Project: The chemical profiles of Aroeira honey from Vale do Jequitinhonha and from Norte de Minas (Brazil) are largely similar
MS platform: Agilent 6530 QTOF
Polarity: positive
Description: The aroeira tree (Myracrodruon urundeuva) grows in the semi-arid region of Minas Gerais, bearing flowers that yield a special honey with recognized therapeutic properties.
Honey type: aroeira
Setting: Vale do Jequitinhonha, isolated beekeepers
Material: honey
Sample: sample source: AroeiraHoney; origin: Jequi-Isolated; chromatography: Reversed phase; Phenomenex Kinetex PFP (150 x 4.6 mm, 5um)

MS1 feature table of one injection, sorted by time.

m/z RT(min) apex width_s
185.069 10.44 1.3e3 6
351.168 10.45 3.1e3 5
315.160 10.45 2.4e3 6
520.335 10.45 1.7e3 4
185.073 10.45 1.6e3 4
114.091 10.45 1.3e3 5
227.115 10.45 1.2e3 5
124.991 10.45 1.1e3 9
323.139 10.45 1.0e3 4
138.090 10.45 2.2e3 8
313.171 10.45 1.4e3 7
264.101 10.45 1.3e3 3
343.172 10.45 1.2e3 10
135.081 10.45 1.1e3 8
195.033 10.46 3.3e3 6
293.100 10.46 3.2e3 4
197.071 10.46 2.8e3 4
100.932 10.46 1.8e3 40
179.066 10.46 1.7e3 4
303.122 10.46 1.7e3 5
287.114 10.46 1.6e3 7
229.016 10.46 1.5e3 7
328.144 10.46 1.5e3 6
277.143 10.46 1.1e3 4
215.125 10.46 1.1e3 9
225.145 10.46 1.0e3 4
263.127 10.47 3.4e3 4
312.163 10.47 2.5e3 3
365.095 10.47 2.1e3 5
387.133 10.47 1.7e3 4
291.113 10.47 1.3e3 4
241.043 10.47 1.1e3 6
373.147 10.47 1.0e3 3
123.116 10.48 3.8e3 6
393.108 10.48 2.0e3 6
211.005 10.48 1.2e3 7
167.061 10.49 1.8e3 7
197.068 10.49 1.6e3 4
219.059 10.49 1.4e3 6
126.967 10.49 1.2e3 16
455.182 10.49 1.2e3 13
139.005 10.49 1.1e3 4
144.101 10.49 1.1e3 52
200.060 10.50 2.8e3 12
241.943 10.50 2.1e3 30
265.021 10.50 1.6e3 4
167.034 10.50 1.4e3 19
539.266 10.50 1.1e3 4
120.044 10.50 1.0e3 12
388.131 10.51 1.3e3 22
441.298 10.51 1.3e3 28
151.111 10.51 1.2e3 6
249.145 10.51 2.5e3 4
125.096 10.51 1.4e3 6
459.189 10.51 1.4e3 3
184.085 10.51 1.1e3 5
209.153 10.52 3.1e3 5
374.195 10.52 2.0e3 5
287.108 10.53 1.2e3 3
126.949 10.53 1.1e3 13
355.129 10.54 2.8e3 5
449.181 10.54 1.0e3 4
303.181 10.55 1.8e3 6
311.103 10.55 1.6e3 4
149.055 10.55 1.5e3 3
477.822 10.55 1.0e3 18
197.049 10.56 3.5e3 8
128.954 10.56 1.9e3 6
303.141 10.56 1.3e3 3
318.161 10.56 1.1e3 8
313.176 10.56 1.1e3 9
131.085 10.56 1.1e3 5
376.129 10.56 1.1e3 4
311.141 10.56 1.1e3 6
199.064 10.57 2.9e3 7
477.201 10.57 2.1e3 5
155.071 10.57 1.3e3 4
111.089 10.57 1.1e3 9
363.112 10.57 1.0e3 6
217.106 10.58 2.1e3 8
381.148 10.58 2.1e3 5
261.124 10.58 1.5e3 13
111.009 10.58 1.2e3 6
311.107 10.58 1.1e3 7
180.146 10.58 1.1e3 14
111.045 10.59 2.1e3 8
240.090 10.59 1.7e3 4
201.123 10.59 1.5e3 12
273.183 10.59 1.2e3 12
148.076 10.59 1.1e3 4
167.066 10.60 1.2e3 3
281.092 10.61 2.6e3 4
165.055 10.61 2.7e3 7
210.124 10.61 1.2e3 4
171.055 10.61 1.1e3 3
339.134 10.62 4.0e3 4
173.079 10.62 2.6e3 8
189.053 10.62 2.0e3 5
265.023 10.62 1.8e3 18
303.177 10.62 1.7e3 8
391.078 10.62 1.1e3 3
355.103 10.63 3.7e3 4
133.100 10.63 1.7e3 9
460.274 10.63 1.3e3 3
256.966 10.63 1.1e3 2
325.269 10.63 1.0e3 7
357.101 10.63 9.9e2 3
109.065 10.64 4.2e3 8
235.045 10.64 2.8e3 3
165.091 10.64 1.4e3 11
170.994 10.64 9.9e2 21
517.224 10.65 1.9e3 6
150.091 10.65 1.3e3 5
134.942 10.65 1.3e3 11
127.038 10.65 1.2e3 8
181.076 10.65 1.1e3 4
280.098 10.65 1.0e3 4
371.126 10.66 2.8e3 4
389.164 10.66 1.6e3 3
289.128 10.66 1.1e3 13
401.108 10.66 1.0e3 5
441.802 10.67 1.6e3 12
261.118 10.67 1.3e3 5
169.124 10.67 1.1e3 4
213.045 10.68 1.9e3 3
292.143 10.68 1.4e3 4
238.133 10.68 9.6e2 2
219.060 10.69 2.8e3 3
265.054 10.69 2.2e3 6
353.155 10.69 1.2e3 20
281.033 10.70 3.6e3 6
449.787 10.70 1.1e3 12
547.332 10.70 9.7e2 4
220.097 10.71 3.1e3 5
369.146 10.71 2.3e3 6
135.079 10.71 2.1e3 7
123.081 10.71 2.0e3 9
257.019 10.71 1.1e3 4
323.111 10.71 1.0e3 7
207.032 10.72 4.6e3 6
453.080 10.72 1.8e3 3
383.124 10.72 1.7e3 5
324.137 10.72 1.4e3 5
163.038 10.72 1.2e3 10
351.135 10.72 1.1e3 9
183.078 10.72 1.0e3 4
279.159 10.72 3.2e3 4
151.075 10.72 3.2e3 7
261.044 10.72 3.0e3 4
341.266 10.72 2.4e3 8
353.302 10.72 2.3e3 22
134.071 10.72 2.1e3 4
105.033 10.72 2.0e3 5
425.214 10.72 2.0e3 5
379.282 10.72 1.9e3 4
347.201 10.72 1.8e3 6
119.049 10.72 1.8e3 6
174.092 10.72 1.6e3 5
150.127 10.72 1.4e3 7
259.202 10.72 1.4e3 3
109.012 10.72 1.4e3 2
691.418 10.72 1.4e3 4
275.238 10.72 1.3e3 5
204.980 10.72 1.3e3 7
124.040 10.72 1.3e3 3
350.104 10.72 1.2e3 14
190.025 10.72 1.2e3 6
547.197 10.72 1.1e3 10
371.314 10.72 9.9e2 6
384.194 10.72 9.9e2 10
235.167 10.72 9.8e2 4
223.005 10.73 4.2e3 4
391.285 10.73 3.5e3 20
179.070 10.73 3.4e3 12
330.174 10.73 2.7e3 4
179.143 10.73 2.5e3 41
325.271 10.73 2.1e3 7
513.180 10.73 1.6e3 3
111.043 10.73 1.6e3 11
118.041 10.73 1.5e3 5
175.083 10.73 1.5e3 3
243.172 10.73 1.1e3 4
129.053 10.73 1.1e3 4
236.030 10.73 1.1e3 4
383.159 10.73 1.0e3 6
350.112 10.74 1.6e3 4
201.123 10.74 1.5e3 12
271.201 10.74 1.4e3 8
309.202 10.74 1.2e3 3
273.095 10.74 1.2e3 6
339.252 10.74 1.1e3 6
315.228 10.74 1.0e3 9
477.824 10.74 1.0e3 13
138.060 10.74 9.8e2 6
299.161 10.75 1.9e3 5
273.220 10.75 1.7e3 7
284.114 10.75 1.5e3 4
223.097 10.75 1.4e3 11
107.049 10.75 1.2e3 13
161.097 10.75 1.1e3 6
145.121 10.75 1.0e3 6
135.042 10.75 1.0e3 4
943.992 10.76 3.4e3 8
189.064 10.76 2.0e3 4
317.116 10.76 1.7e3 4
123.118 10.76 1.5e3 5
277.182 10.76 1.3e3 5
273.221 10.76 1.3e3 5
392.288 10.76 1.2e3 10
959.965 10.76 1.1e3 20
211.026 10.76 1.1e3 9
158.059 10.77 3.1e3 5
118.065 10.77 2.8e3 4
176.070 10.77 2.1e3 4
285.124 10.77 1.5e3 21
111.090 10.77 1.1e3 10
148.077 10.77 1.0e3 2
363.132 10.78 2.8e3 4
371.169 10.78 2.0e3 9
371.124 10.78 1.9e3 5
167.032 10.78 1.7e3 12
137.096 10.78 1.6e3 17
373.180 10.78 1.4e3 2
265.020 10.78 1.3e3 4
214.018 10.78 1.0e3 4
312.136 10.78 1.0e3 9
260.021 10.78 1.0e3 3
280.097 10.78 1.5e3 5
109.028 10.78 1.5e3 12
401.160 10.78 1.4e3 6
249.141 10.78 1.2e3 5
363.169 10.79 1.3e3 6
213.042 10.79 1.1e3 11
285.220 10.79 9.8e2 6
261.122 10.80 1.9e3 7
265.104 10.80 1.8e3 8
429.241 10.80 1.4e3 13
119.085 10.80 1.4e3 22
110.070 10.80 1.3e3 18
148.074 10.80 1.2e3 4
366.147 10.80 1.0e3 4
192.103 10.81 9.8e2 4
353.153 10.82 1.6e3 4
114.092 10.82 1.6e3 8
348.125 10.82 1.2e3 9
127.037 10.82 1.2e3 8
153.137 10.82 1.1e3 3
105.069 10.83 3.0e3 6
268.062 10.83 1.2e3 7
308.091 10.83 1.2e3 12
150.091 10.83 3.8e3 4
209.115 10.83 3.1e3 6
135.116 10.83 1.7e3 5
135.043 10.83 1.6e3 18
265.025 10.83 1.3e3 10
111.081 10.84 2.7e3 5
145.075 10.84 2.6e3 16
149.057 10.84 2.6e3 3
307.086 10.84 2.3e3 4
163.112 10.84 2.0e3 5
271.113 10.84 2.0e3 7
177.127 10.84 1.9e3 4
127.074 10.84 1.3e3 27
419.316 10.84 1.3e3 23
371.317 10.84 1.2e3 15
149.095 10.84 1.2e3 3
409.088 10.84 1.1e3 4
181.121 10.84 1.0e3 5
267.113 10.85 2.4e3 22
139.075 10.85 1.9e3 5
187.110 10.85 1.3e3 5
125.094 10.85 1.2e3 7
363.112 10.85 1.1e3 4
129.054 10.85 1.0e3 18
271.116 10.86 1.8e3 4
141.958 10.86 1.5e3 15
441.801 10.86 1.4e3 28
347.203 10.87 3.2e3 16
399.146 10.87 1.4e3 6
278.081 10.87 1.3e3 4
345.152 10.87 1.0e3 7
109.076 10.88 1.5e3 7
386.152 10.88 1.2e3 6
245.075 10.88 1.2e3 6
273.096 10.88 9.9e2 4
352.212 10.89 4.4e3 5
427.100 10.89 3.1e3 12
365.115 10.89 2.9e3 4
333.152 10.89 2.6e3 6
108.079 10.89 2.5e3 91
175.007 10.89 1.7e3 4
275.139 10.89 1.2e3 3
265.107 10.90 1.6e3 4
325.215 10.90 1.2e3 5
355.173 10.91 3.0e3 7
439.186 10.91 2.5e3 6
253.104 10.91 2.0e3 6
118.918 10.91 2.0e3 24
217.104 10.91 1.3e3 7
162.112 10.91 1.2e3 5
116.929 10.91 1.1e3 3
282.124 10.91 1.1e3 4
123.096 10.92 2.8e3 15
167.107 10.92 1.3e3 16
144.101 10.92 1.1e3 9
132.082 10.92 1.0e3 6
241.103 10.93 1.4e3 5
372.219 10.93 1.3e3 8
195.101 10.93 1.3e3 6
371.169 10.93 1.1e3 4
265.021 10.93 1.1e3 5
504.301 10.94 1.4e3 5
318.166 10.94 2.2e3 7
341.264 10.94 1.3e3 7
318.162 10.95 1.9e3 5
409.090 10.95 1.5e3 14
268.061 10.95 1.3e3 6
392.285 10.95 1.2e3 13
327.144 10.95 1.2e3 16
137.963 10.95 1.2e3 23
265.025 10.95 1.1e3 3
399.146 10.95 1.1e3 4
344.135 10.96 2.0e3 4
363.166 10.96 1.8e3 5
369.153 10.96 1.5e3 4
363.115 10.96 1.2e3 6
216.979 10.96 1.2e3 24
147.080 10.96 1.1e3 7
221.046 10.96 9.9e2 12
284.127 10.97 1.3e3 6
282.112 10.97 1.3e3 4
285.123 10.97 1.3e3 5
484.177 10.97 1.1e3 10
326.145 10.97 1.1e3 5
175.112 10.97 1.1e3 5
325.103 10.98 3.2e3 5
360.178 10.98 1.4e3 4
371.034 10.98 1.1e3 3
194.859 10.98 1.1e3 19
161.096 10.98 1.1e3 7
352.098 10.98 1.1e3 6
237.108 10.98 1.1e3 5
175.115 10.98 9.8e2 9
293.129 10.99 2.8e3 6
149.059 10.99 2.2e3 8
245.117 10.99 1.9e3 4
203.107 10.99 1.9e3 4
233.117 10.99 1.6e3 3
371.166 10.99 1.5e3 5
160.076 10.99 1.2e3 9
360.111 10.99 2.2e3 4
241.071 10.99 1.8e3 5
197.115 10.99 1.3e3 5
256.108 10.99 1.3e3 4
136.111 10.99 1.1e3 8
162.111 10.99 1.1e3 12
221.119 10.99 9.9e2 6
347.084 11.00 4.1e3 56
123.099 11.00 3.6e3 6
244.942 11.00 2.1e3 9
475.329 11.00 1.5e3 3
317.115 11.00 1.2e3 15
159.064 11.00 9.9e2 5
335.101 11.01 3.1e3 16
321.130 11.01 2.9e3 5
187.085 11.01 2.8e3 5
104.107 11.01 1.1e3 13
247.130 11.02 3.6e3 5
281.137 11.02 1.9e3 7
111.088 11.02 1.2e3 15
188.071 11.02 1.2e3 6
502.191 11.02 1.1e3 9
355.172 11.03 3.9e3 4
261.131 11.03 1.6e3 12
347.202 11.03 1.6e3 7
147.115 11.03 1.6e3 6
189.127 11.03 1.5e3 4
109.064 11.03 1.4e3 13
350.100 11.03 9.6e2 9
207.137 11.04 1.3e3 6
429.241 11.04 1.2e3 6
313.176 11.04 1.1e3 12
351.095 11.05 3.5e3 35
128.143 11.05 1.1e3 27
250.081 11.05 1.0e3 5
348.087 11.05 1.0e3 26
209.113 11.05 2.8e3 5
185.073 11.05 1.3e3 5
299.109 11.05 1.2e3 5
141.957 11.05 1.2e3 23
408.157 11.05 1.1e3 3
275.118 11.06 1.2e3 7
291.118 11.06 1.1e3 7
271.110 11.06 1.1e3 7
133.061 11.06 1.1e3 7
376.133 11.06 1.0e3 3
273.219 11.06 9.9e2 7
323.139 11.07 4.4e3 4
227.117 11.07 1.4e3 4
341.267 11.07 1.2e3 5
